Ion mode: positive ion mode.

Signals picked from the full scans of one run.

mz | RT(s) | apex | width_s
687.651 | 940 | 2.0e1 | 5
572.502 | 940 | 4.4e1 | 4
535.483 | 940 | 3.9e1 | 3
647.615 | 940 | 3.7e1 | 4
706.694 | 940 | 3.1e1 | 13
713.648 | 940 | 1.7e1 | 4
741.695 | 940 | 1.4e1 | 4
672.619 | 941 | 4.7e1 | 11
702.656 | 941 | 4.7e1 | 11
635.620 | 941 | 3.8e1 | 4
625.637 | 941 | 3.7e1 | 4
645.596 | 941 | 3.5e1 | 9
589.542 | 941 | 4.5e1 | 12
623.613 | 941 | 4.5e1 | 5
138.974 | 941 | 2.3e1 | 5
574.518 | 942 | 8.3e1 | 17
624.620 | 942 | 6.7e1 | 3
537.501 | 942 | 5.2e1 | 6
665.663 | 942 | 3.3e1 | 8
677.656 | 942 | 3.0e1 | 3
223.983 | 942 | 2.4e1 | 4
495.455 | 942 | 2.0e1 | 6
760.725 | 942 | 1.5e1 | 5
540.535 | 942 | 8.3e1 | 4
384.336 | 942 | 7.8e1 | 10
339.337 | 942 | 7.3e1 | 9
650.633 | 942 | 6.5e1 | 14
512.504 | 942 | 6.4e1 | 9
140.993 | 942 | 4.8e1 | 4
226.945 | 942 | 4.5e1 | 13
478.426 | 942 | 1.8e1 | 5
588.537 | 943 | 7.6e1 | 16
646.608 | 943 | 7.3e1 | 30
610.618 | 943 | 6.1e1 | 4
532.475 | 943 | 4.8e1 | 6
595.586 | 943 | 4.8e1 | 7
692.688 | 943 | 3.2e1 | 5
587.519 | 943 | 3.2e1 | 15
675.655 | 943 | 3.0e1 | 5
146.974 | 943 | 2.7e1 | 4
694.686 | 943 | 2.7e1 | 4
544.473 | 943 | 2.4e1 | 5
617.409 | 943 | 2.1e1 | 4
454.417 | 943 | 2.1e1 | 5
510.485 | 943 | 8.0e1 | 6
642.570 | 943 | 4.6e1 | 5
718.693 | 943 | 3.3e1 | 6
470.464 | 943 | 3.2e1 | 5
673.631 | 943 | 3.1e1 | 7
601.542 | 943 | 3.0e1 | 8
511.497 | 943 | 2.9e1 | 4
558.496 | 943 | 2.5e1 | 4
483.453 | 943 | 1.7e1 | 3
534.487 | 944 | 7.2e1 | 4
157.079 | 944 | 6.2e1 | 31
664.647 | 944 | 5.5e1 | 6
600.526 | 944 | 5.5e1 | 10
586.520 | 944 | 5.2e1 | 13
484.480 | 944 | 3.5e1 | 5
689.662 | 944 | 2.8e1 | 7
509.467 | 944 | 2.6e1 | 4
519.467 | 944 | 1.8e1 | 4
754.712 | 944 | 1.7e1 | 5
483.471 | 944 | 1.7e1 | 8
520.466 | 944 | 5.2e1 | 9
619.593 | 944 | 4.7e1 | 8
541.539 | 944 | 3.8e1 | 10
766.451 | 944 | 1.6e1 | 7
526.516 | 945 | 7.6e1 | 15
632.598 | 945 | 7.2e1 | 4
563.520 | 945 | 5.8e1 | 22
644.588 | 945 | 5.5e1 | 6
141.982 | 945 | 4.3e1 | 10
226.949 | 945 | 3.8e1 | 5
670.609 | 945 | 3.5e1 | 8
685.630 | 945 | 1.8e1 | 5
101.505 | 945 | 1.7e1 | 21
631.578 | 945 | 3.3e1 | 6
732.714 | 945 | 3.2e1 | 6
115.962 | 945 | 2.0e1 | 5
497.483 | 945 | 1.8e1 | 4
313.237 | 945 | 1.7e1 | 6
508.475 | 946 | 6.9e1 | 4
652.648 | 946 | 5.4e1 | 11
640.578 | 946 | 3.6e1 | 4
186.975 | 946 | 3.5e1 | 6
492.442 | 946 | 3.5e1 | 13
581.567 | 946 | 5.2e1 | 8
586.508 | 946 | 4.2e1 | 3
642.584 | 946 | 3.9e1 | 5
714.654 | 946 | 3.4e1 | 5
223.980 | 946 | 2.6e1 | 3
602.551 | 947 | 7.6e1 | 23
567.550 | 947 | 6.2e1 | 19
662.628 | 947 | 6.0e1 | 7
688.646 | 947 | 4.3e1 | 2
112.513 | 947 | 3.3e1 | 8
654.570 | 947 | 3.3e1 | 6
700.657 | 947 | 2.9e1 | 4
546.486 | 947 | 5.3e1 | 7
182.957 | 947 | 4.4e1 | 9
684.627 | 947 | 3.5e1 | 4
158.961 | 947 | 2.8e1 | 7
748.733 | 947 | 2.0e1 | 4
610.606 | 948 | 8.1e1 | 16
524.509 | 948 | 7.7e1 | 3
553.535 | 948 | 6.4e1 | 35
551.521 | 948 | 5.8e1 | 19
569.564 | 948 | 4.7e1 | 8
484.474 | 948 | 3.8e1 | 11
548.506 | 948 | 8.4e1 | 12
610.598 | 948 | 7.4e1 | 4
616.564 | 948 | 7.3e1 | 13
664.659 | 948 | 6.4e1 | 9
397.208 | 948 | 6.4e1 | 3
628.553 | 948 | 5.1e1 | 11
354.189 | 948 | 3.6e1 | 3
651.645 | 948 | 3.5e1 | 4
497.475 | 948 | 2.7e1 | 16
486.492 | 948 | 2.3e1 | 9
730.686 | 948 | 2.1e1 | 4
449.359 | 948 | 1.9e1 | 6
534.482 | 949 | 7.6e1 | 3
157.081 | 949 | 5.9e1 | 5
449.128 | 949 | 1.8e1 | 3
624.615 | 949 | 7.8e1 | 7
646.603 | 949 | 6.6e1 | 6
658.611 | 949 | 5.9e1 | 6
506.452 | 949 | 4.4e1 | 15
556.556 | 949 | 4.4e1 | 4
663.636 | 949 | 3.9e1 | 5
686.646 | 949 | 3.6e1 | 3
726.668 | 949 | 2.4e1 | 5
565.537 | 950 | 7.5e1 | 25
619.576 | 950 | 5.6e1 | 7
605.561 | 950 | 5.1e1 | 4
688.655 | 950 | 5.0e1 | 3
519.445 | 950 | 2.3e1 | 7
744.732 | 950 | 1.4e1 | 7
582.577 | 950 | 8.0e1 | 39
630.578 | 950 | 7.7e1 | 35
650.635 | 950 | 7.5e1 | 7
607.583 | 950 | 5.5e1 | 15
182.961 | 950 | 3.8e1 | 6
677.658 | 950 | 3.4e1 | 6
142.986 | 950 | 1.8e1 | 4
787.438 | 950 | 1.7e1 | 4
650.644 | 951 | 6.9e1 | 6
468.441 | 951 | 3.0e1 | 10
765.438 | 951 | 2.7e1 | 4
705.684 | 951 | 1.9e1 | 5
512.504 | 951 | 6.7e1 | 15
705.669 | 951 | 3.0e1 | 5
265.953 | 951 | 2.3e1 | 4
510.486 | 952 | 8.0e1 | 5
574.516 | 952 | 7.3e1 | 7
600.529 | 952 | 5.7e1 | 7
656.592 | 952 | 5.1e1 | 10
666.659 | 952 | 4.7e1 | 7
595.580 | 952 | 4.6e1 | 8
642.581 | 952 | 4.3e1 | 6
649.635 | 952 | 4.0e1 | 5
146.980 | 952 | 3.5e1 | 8
143.063 | 952 | 2.8e1 | 7
516.434 | 952 | 2.0e1 | 5
165.985 | 952 | 1.8e1 | 6
593.568 | 952 | 6.1e1 | 27
555.557 | 952 | 4.7e1 | 9
494.461 | 952 | 4.6e1 | 7
542.533 | 952 | 4.4e1 | 5
684.637 | 952 | 2.9e1 | 3
653.662 | 952 | 2.8e1 | 3
223.984 | 952 | 2.6e1 | 5
519.457 | 952 | 2.1e1 | 5
430.900 | 952 | 1.7e1 | 5
478.436 | 952 | 1.5e1 | 3
362.920 | 952 | 1.4e1 | 3
567.555 | 953 | 5.9e1 | 9
558.485 | 953 | 3.6e1 | 7
714.680 | 953 | 2.9e1 | 7
585.504 | 953 | 1.7e1 | 6
719.726 | 953 | 1.7e1 | 5
738.662 | 953 | 1.7e1 | 5
458.456 | 953 | 1.6e1 | 3
648.623 | 953 | 7.7e1 | 12
638.623 | 953 | 6.0e1 | 5
539.519 | 953 | 5.9e1 | 11
498.488 | 953 | 5.5e1 | 12
690.672 | 953 | 5.1e1 | 15
635.619 | 953 | 4.9e1 | 7
558.494 | 953 | 3.7e1 | 5
186.977 | 953 | 2.9e1 | 17
591.552 | 954 | 6.2e1 | 8
617.568 | 954 | 5.5e1 | 3
485.334 | 954 | 4.4e1 | 4
561.507 | 954 | 4.2e1 | 5
637.619 | 954 | 3.9e1 | 6
413.264 | 954 | 3.8e1 | 4
514.517 | 954 | 2.9e1 | 6
534.487 | 954 | 6.6e1 | 7
546.482 | 954 | 5.9e1 | 6
609.603 | 954 | 5.3e1 | 8
535.493 | 954 | 3.7e1 | 7
700.647 | 954 | 3.4e1 | 5
497.465 | 954 | 2.8e1 | 4
421.327 | 954 | 2.0e1 | 8
664.651 | 955 | 7.5e1 | 6
678.670 | 955 | 5.0e1 | 20
670.607 | 955 | 3.5e1 | 4
689.663 | 955 | 3.4e1 | 6
601.525 | 955 | 3.3e1 | 11
619.583 | 955 | 5.2e1 | 8
544.463 | 955 | 2.9e1 | 5
673.624 | 955 | 2.6e1 | 4
362.930 | 955 | 1.5e1 | 2
531.454 | 955 | 1.4e1 | 5
579.553 | 956 | 7.0e1 | 10
532.475 | 956 | 4.1e1 | 7
110.014 | 956 | 2.0e1 | 11
596.584 | 956 | 7.4e1 | 5
140.994 | 956 | 4.4e1 | 4
647.604 | 956 | 3.9e1 | 9
518.456 | 956 | 3.3e1 | 5
597.607 | 956 | 2.7e1 | 3
504.451 | 956 | 2.5e1 | 5
472.463 | 956 | 2.1e1 | 7
478.429 | 956 | 1.9e1 | 5
726.677 | 956 | 1.6e1 | 4
157.079 | 957 | 7.3e1 | 23
676.656 | 957 | 6.5e1 | 14
614.548 | 957 | 5.8e1 | 7
672.614 | 957 | 5.4e1 | 10
633.600 | 957 | 5.1e1 | 4
570.576 | 957 | 5.0e1 | 7
504.438 | 957 | 3.0e1 | 5
730.693 | 957 | 2.6e1 | 5
513.499 | 957 | 2.5e1 | 3
510.492 | 957 | 7.4e1 | 9
628.559 | 957 | 5.5e1 | 5
670.616 | 957 | 3.5e1 | 4
129.984 | 957 | 1.5e1 | 5
526.515 | 958 | 7.1e1 | 6
509.480 | 958 | 2.9e1 | 3
112.510 | 958 | 2.5e1 | 3
541.528 | 958 | 3.6e1 | 5
413.269 | 958 | 3.4e1 | 3
679.658 | 958 | 3.4e1 | 5
639.638 | 958 | 2.9e1 | 3
627.561 | 958 | 2.7e1 | 3
588.533 | 959 | 7.7e1 | 15
581.565 | 959 | 7.6e1 | 31
384.322 | 959 | 2.6e1 | 8
499.496 | 959 | 2.3e1 | 10
714.649 | 959 | 2.2e1 | 4
660.625 | 959 | 6.9e1 | 26
656.588 | 959 | 5.6e1 | 13
546.483 | 959 | 4.8e1 | 12
537.502 | 959 | 4.4e1 | 6
146.977 | 959 | 4.1e1 | 5
587.508 | 959 | 2.6e1 | 3
500.507 | 959 | 2.1e1 | 3
466.418 | 959 | 2.0e1 | 5
662.644 | 960 | 7.7e1 | 7
525.511 | 960 | 4.1e1 | 11
523.495 | 960 | 4.0e1 | 7
689.634 | 960 | 3.0e1 | 4
609.593 | 960 | 5.2e1 | 7
617.569 | 960 | 4.9e1 | 6
142.986 | 960 | 1.7e1 | 5
760.752 | 960 | 1.6e1 | 5
129.988 | 960 | 1.5e1 | 10
610.607 | 961 | 7.5e1 | 12
534.482 | 961 | 6.8e1 | 5
569.561 | 961 | 5.3e1 | 10
603.550 | 961 | 4.8e1 | 8
542.549 | 961 | 3.6e1 | 7
547.485 | 961 | 3.2e1 | 8
145.949 | 961 | 2.7e1 | 4
703.678 | 961 | 2.0e1 | 7
112.512 | 961 | 1.9e1 | 7
540.530 | 961 | 8.4e1 | 10
690.660 | 961 | 4.6e1 | 4
728.687 | 961 | 3.2e1 | 4
629.562 | 962 | 3.4e1 | 5
677.650 | 962 | 3.3e1 | 6
514.524 | 962 | 2.8e1 | 8
765.445 | 962 | 2.1e1 | 5
676.655 | 962 | 7.1e1 | 6
593.563 | 962 | 6.7e1 | 27
565.537 | 962 | 6.3e1 | 13
700.660 | 962 | 4.5e1 | 6
498.896 | 962 | 2.0e1 | 8
100.009 | 962 | 1.6e1 | 8
393.277 | 962 | 1.6e1 | 4
646.614 | 963 | 7.7e1 | 4
642.581 | 963 | 7.0e1 | 8
510.490 | 963 | 6.0e1 | 4
367.278 | 963 | 4.8e1 | 2
641.585 | 963 | 4.6e1 | 6
494.464 | 963 | 4.1e1 | 3
397.284 | 963 | 3.8e1 | 8
310.723 | 963 | 2.8e1 | 4
313.224 | 963 | 2.6e1 | 5
612.510 | 963 | 2.2e1 | 3
470.458 | 963 | 2.0e1 | 4
664.659 | 963 | 6.0e1 | 7
512.496 | 963 | 5.8e1 | 4
633.599 | 963 | 4.7e1 | 4
645.585 | 963 | 4.5e1 | 3
140.990 | 963 | 4.0e1 | 14
692.702 | 963 | 3.9e1 | 5
483.461 | 963 | 1.5e1 | 6
607.579 | 964 | 6.7e1 | 18
595.587 | 964 | 6.6e1 | 10
614.555 | 964 | 6.1e1 | 2
591.541 | 964 | 5.5e1 | 3
143.957 | 964 | 4.6e1 | 4
684.624 | 964 | 3.5e1 | 5
541.532 | 964 | 3.3e1 | 5
383.300 | 964 | 3.2e1 | 6
507.457 | 964 | 2.4e1 | 4
650.637 | 965 | 7.9e1 | 18
556.564 | 965 | 3.5e1 | 5
513.506 | 965 | 2.6e1 | 9
492.443 | 965 | 2.6e1 | 4
200.158 | 965 | 2.5e1 | 3
478.429 | 965 | 2.1e1 | 4
617.562 | 965 | 5.2e1 | 5
586.514 | 965 | 5.1e1 | 6
675.648 | 965 | 3.5e1 | 7
714.675 | 965 | 3.0e1 | 6
103.955 | 965 | 2.7e1 | 13
497.481 | 965 | 2.3e1 | 4
609.586 | 966 | 5.7e1 | 9
567.553 | 966 | 5.6e1 | 9
623.618 | 966 | 5.5e1 | 4
690.669 | 966 | 5.4e1 | 11
551.519 | 966 | 5.1e1 | 6
688.663 | 966 | 4.8e1 | 7
413.263 | 966 | 4.2e1 | 4
184.980 | 966 | 4.1e1 | 4
519.450 | 966 | 1.9e1 | 4
744.695 | 966 | 1.7e1 | 3
624.624 | 966 | 8.0e1 | 4
338.328 | 966 | 4.5e1 | 4
482.458 | 966 | 3.8e1 | 3
506.461 | 966 | 3.2e1 | 7
643.595 | 966 | 3.2e1 | 4
687.645 | 966 | 2.7e1 | 7
627.532 | 966 | 2.3e1 | 5
545.468 | 966 | 2.1e1 | 5
729.676 | 966 | 1.6e1 | 5
519.465 | 966 | 1.5e1 | 5
644.598 | 967 | 6.5e1 | 3
605.565 | 967 | 6.3e1 | 25
498.494 | 967 | 4.9e1 | 7
700.649 | 967 | 3.6e1 | 6
484.468 | 967 | 3.4e1 | 8
585.466 | 967 | 2.1e1 | 4
406.320 | 967 | 8.2e1 | 5
579.555 | 967 | 6.1e1 | 3
577.541 | 967 | 5.3e1 | 16
546.491 | 967 | 5.2e1 | 5
558.493 | 967 | 3.7e1 | 9
573.486 | 967 | 3.3e1 | 5
143.064 | 967 | 3.0e1 | 9
696.620 | 967 | 2.7e1 | 5
485.337 | 967 | 2.7e1 | 7
527.514 | 967 | 2.4e1 | 4
509.473 | 967 | 2.1e1 | 5
633.591 | 968 | 5.8e1 | 6
555.547 | 968 | 5.0e1 | 8
520.471 | 968 | 4.8e1 | 9
670.601 | 968 | 3.9e1 | 3
561.500 | 968 | 3.3e1 | 9
511.489 | 968 | 2.8e1 | 3
182.962 | 968 | 2.4e1 | 9
454.423 | 968 | 2.0e1 | 7
110.016 | 968 | 1.7e1 | 6
588.540 | 968 | 8.0e1 | 4
660.620 | 968 | 7.9e1 | 7
621.607 | 968 | 4.8e1 | 5
649.635 | 968 | 4.1e1 | 4
575.521 | 968 | 4.1e1 | 12
677.663 | 968 | 3.1e1 | 3
478.442 | 968 | 1.6e1 | 4
688.647 | 969 | 5.2e1 | 15
532.469 | 969 | 4.7e1 | 8
663.649 | 969 | 4.3e1 | 3
625.632 | 969 | 3.1e1 | 4
490.431 | 969 | 1.7e1 | 7
223.982 | 969 | 1.4e1 | 4
406.314 | 969 | 7.9e1 | 4
664.645 | 969 | 7.1e1 | 10
631.577 | 969 | 5.9e1 | 21
643.576 | 969 | 3.5e1 | 4
714.663 | 969 | 3.1e1 | 5
639.647 | 969 | 3.1e1 | 4
484.482 | 969 | 3.0e1 | 6
839.501 | 969 | 1.7e1 | 3
